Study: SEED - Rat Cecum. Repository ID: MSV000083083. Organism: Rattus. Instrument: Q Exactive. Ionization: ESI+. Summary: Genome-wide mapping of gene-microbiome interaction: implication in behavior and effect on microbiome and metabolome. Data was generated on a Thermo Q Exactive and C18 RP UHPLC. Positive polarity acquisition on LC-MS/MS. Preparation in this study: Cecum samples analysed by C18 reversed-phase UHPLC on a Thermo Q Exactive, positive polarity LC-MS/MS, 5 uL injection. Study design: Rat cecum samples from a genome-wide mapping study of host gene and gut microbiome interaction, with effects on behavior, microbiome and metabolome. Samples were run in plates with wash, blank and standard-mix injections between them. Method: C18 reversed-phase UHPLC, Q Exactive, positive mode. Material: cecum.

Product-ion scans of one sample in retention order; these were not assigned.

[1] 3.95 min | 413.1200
413.118; 77.85
342.976; 100.00
324.965; 31.76
157.957; 13.84
133.146; 14.68
64.978; 85.96
62.982; 80.97

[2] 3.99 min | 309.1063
309.107; 100.00
291.098; 1.79
235.050; 1.02
166.086; 0.99
159.039; 23.39
126.092; 1.42
70.894; 0.66
63.038; 0.65

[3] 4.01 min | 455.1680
455.169; 11.88
355.183; 10.08
279.966; 6.88
213.014; 6.43
142.938; 100.00
99.127; 5.68
93.003; 5.74
64.978; 10.33
59.903; 4.49

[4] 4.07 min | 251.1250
251.124; 100.00
209.133; 9.20
195.117; 14.77
95.085; 8.04

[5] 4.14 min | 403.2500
385.238; 100.00
100.898; 65.55
58.005; 47.18

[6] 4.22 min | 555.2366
329.105; 13.92
312.098; 6.12
311.095; 85.79
289.113; 19.42
287.103; 1.50
286.099; 35.62
285.115; 9.06
246.108; 3.46
243.094; 1.33
202.117; 2.72
187.018; 27.86
144.996; 5.62
127.969; 30.81
105.003; 100.00
102.974; 9.74
87.977; 10.71
62.982; 29.08

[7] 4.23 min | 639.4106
608.443; 1.34
457.271; 1.98
439.257; 20.20
414.262; 6.90
396.253; 8.00
389.268; 20.52
372.262; 12.61
371.258; 100.00
353.246; 17.29
293.138; 4.28
275.127; 27.93
257.117; 6.51
250.132; 11.90
233.126; 1.40
232.122; 41.63
221.006; 1.11
214.111; 11.25
162.015; 1.09

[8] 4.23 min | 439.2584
439.259; 2.53
414.265; 2.42
396.254; 2.02
389.269; 21.11
372.261; 11.77
371.258; 100.00
353.247; 22.31
293.138; 5.81
275.127; 37.01
257.117; 6.82
250.132; 28.66
233.126; 2.22
232.122; 98.34
214.111; 18.90
131.070; 6.98
130.065; 2.16
71.086; 2.43
59.049; 10.29

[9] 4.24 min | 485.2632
439.257; 25.76
389.268; 26.27
372.262; 7.67
371.258; 100.00
353.247; 23.79
303.122; 49.71
285.111; 65.14
275.126; 50.83
260.116; 24.68
257.117; 10.00
250.132; 21.37
232.121; 73.10
147.019; 4.78
90.943; 4.67
71.086; 8.20

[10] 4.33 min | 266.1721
266.172; 100.00
250.229; 3.20
250.104; 21.85
220.906; 3.11
136.157; 2.74
130.898; 2.58

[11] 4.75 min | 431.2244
431.225; 100.00
421.081; 2.88
274.174; 2.68
136.940; 2.33

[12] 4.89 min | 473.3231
473.324; 100.00
428.237; 4.14
427.318; 3.48
427.299; 3.23
427.236; 77.05
410.232; 4.33
409.225; 45.09
408.816; 2.93
391.217; 5.36
379.163; 3.01
373.207; 3.16
279.212; 2.67
173.132; 3.75
101.053; 2.36

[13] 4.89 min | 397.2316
397.232; 100.00
113.060; 2.20
105.944; 2.32
62.982; 33.62

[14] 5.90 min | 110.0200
96.009; 7.38
90.948; 3.10
88.005; 2.36
87.004; 100.00
81.070; 1.29
77.999; 12.71
72.938; 2.65
69.045; 1.01
67.054; 4.53

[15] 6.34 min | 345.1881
345.188; 100.00
253.141; 16.32
208.020; 2.73
115.037; 12.68
113.123; 2.64

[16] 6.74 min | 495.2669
472.254; 6.57
467.245; 7.75
449.234; 88.33
431.224; 100.00
415.196; 8.20
413.212; 35.11
411.196; 12.01
409.181; 7.45

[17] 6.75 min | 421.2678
167.430; 100.00
119.979; 90.80
60.184; 91.38
57.507; 84.77

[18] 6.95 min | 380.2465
357.230; 44.46
340.227; 5.89
339.221; 100.00
336.171; 4.83
321.209; 52.83

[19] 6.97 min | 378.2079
355.193; 46.02
348.008; 3.31
338.186; 6.65
337.182; 100.00
336.171; 3.87
335.166; 37.96
333.151; 3.72

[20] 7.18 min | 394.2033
376.293; 20.62
375.290; 37.21
213.156; 4.50
123.044; 100.00
122.055; 3.76
91.863; 3.37

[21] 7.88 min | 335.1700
335.167; 100.00
333.151; 46.58
331.133; 8.57
81.070; 3.89
72.937; 4.72

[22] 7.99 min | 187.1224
187.122; 100.00
122.964; 6.59
102.083; 2.97
88.022; 19.34
83.086; 5.41

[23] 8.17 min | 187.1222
187.123; 100.00
156.128; 2.17
145.980; 4.44
122.964; 13.57
122.105; 2.09
88.021; 18.97
83.086; 2.39

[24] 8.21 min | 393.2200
347.186; 33.98
329.177; 100.00
327.160; 17.61
312.337; 6.07
311.165; 9.01
309.150; 20.46
307.136; 11.49
159.850; 4.41
111.906; 4.96

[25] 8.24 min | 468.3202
468.320; 100.00
319.260; 11.13
172.049; 7.36
158.029; 4.68
52.004; 4.03

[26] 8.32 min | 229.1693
229.169; 100.00
148.087; 5.87

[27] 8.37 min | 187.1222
187.123; 100.00
122.964; 11.21
88.021; 18.55
83.085; 2.30
68.986; 2.11

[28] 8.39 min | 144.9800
144.982; 5.22
131.961; 1.53
121.966; 100.00
103.955; 14.16
62.929; 18.32

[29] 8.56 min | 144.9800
144.982; 4.96
121.966; 100.00
120.965; 1.48
103.955; 12.92
62.929; 16.91

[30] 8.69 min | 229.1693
229.170; 100.00
148.087; 3.42

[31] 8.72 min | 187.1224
187.122; 100.00
145.981; 1.46
122.964; 8.54
102.045; 1.21
88.021; 11.87
83.086; 1.69
60.003; 0.97

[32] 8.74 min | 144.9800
144.982; 3.37
121.966; 100.00
120.965; 1.55
103.955; 13.90
62.929; 20.52

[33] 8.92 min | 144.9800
144.982; 3.79
121.966; 100.00
120.965; 2.04
103.955; 12.11
62.929; 19.21

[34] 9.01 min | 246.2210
246.221; 100.00
124.087; 33.79

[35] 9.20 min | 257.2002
257.200; 100.00
201.864; 5.84
186.851; 5.27
173.989; 10.91
173.000; 4.90
87.977; 8.12

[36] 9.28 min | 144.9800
144.982; 4.76
121.966; 100.00
120.965; 2.64
103.955; 11.12
62.929; 17.88

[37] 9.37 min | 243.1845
243.185; 100.00
191.325; 3.70
131.096; 2.94
62.607; 2.82
62.470; 3.26

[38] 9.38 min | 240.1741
240.175; 100.00
131.932; 20.86
94.131; 18.29

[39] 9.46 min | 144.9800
144.982; 4.31
121.966; 100.00
120.965; 1.68
103.955; 11.86
62.929; 20.80

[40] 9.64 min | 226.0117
197.182; 51.38
158.970; 45.89
91.913; 100.00
91.054; 82.06
89.866; 42.23
84.960; 49.11
69.070; 62.09

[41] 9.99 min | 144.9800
144.982; 5.55
121.966; 100.00
120.965; 1.56
103.956; 11.85
62.929; 17.00

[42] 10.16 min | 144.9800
144.982; 5.76
121.966; 100.00
120.965; 1.01
103.955; 13.78
62.929; 18.31

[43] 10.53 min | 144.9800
144.982; 2.00
121.966; 100.00
120.964; 2.17
103.955; 13.75
91.117; 1.10
62.929; 16.94

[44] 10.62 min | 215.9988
173.989; 44.31
99.960; 25.64
87.977; 100.00

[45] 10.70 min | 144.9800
144.982; 3.45
121.966; 100.00
120.964; 3.43
103.955; 12.43
62.929; 15.65

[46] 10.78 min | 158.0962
158.096; 100.00
117.959; 2.98
102.091; 2.59
90.977; 16.20
63.016; 1.83

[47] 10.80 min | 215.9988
173.989; 45.11
87.977; 100.00
55.024; 9.83
51.951; 10.15

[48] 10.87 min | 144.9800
144.982; 5.07
121.966; 100.00
120.965; 1.06
103.955; 11.07
62.929; 19.80

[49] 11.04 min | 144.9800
144.982; 5.57
121.966; 100.00
120.965; 1.28
103.955; 12.74
62.929; 18.98

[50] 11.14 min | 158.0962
158.096; 100.00
144.826; 3.46
117.959; 3.09
115.964; 2.82
102.092; 5.31
90.977; 41.19
79.102; 2.71

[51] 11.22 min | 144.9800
144.982; 5.44
121.966; 100.00
120.964; 1.78
103.955; 12.33
62.929; 16.70

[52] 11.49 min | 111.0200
70.066; 100.00
69.045; 36.57
67.000; 19.60

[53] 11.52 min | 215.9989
173.988; 64.23
107.970; 9.70
87.977; 100.00
83.937; 9.16

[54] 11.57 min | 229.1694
229.170; 100.00
97.862; 2.44
62.952; 2.28
56.913; 1.83

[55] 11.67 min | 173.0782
173.078; 100.00
132.080; 2.06

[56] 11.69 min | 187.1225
187.122; 100.00
122.964; 3.01
88.021; 2.31

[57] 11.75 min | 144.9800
144.982; 3.68
122.969; 1.33
121.966; 100.00
103.955; 12.89
62.929; 20.98

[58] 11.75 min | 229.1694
229.171; 100.00
211.126; 10.90
150.155; 1.45
148.947; 1.39
148.087; 7.54
63.072; 1.41
62.020; 1.27
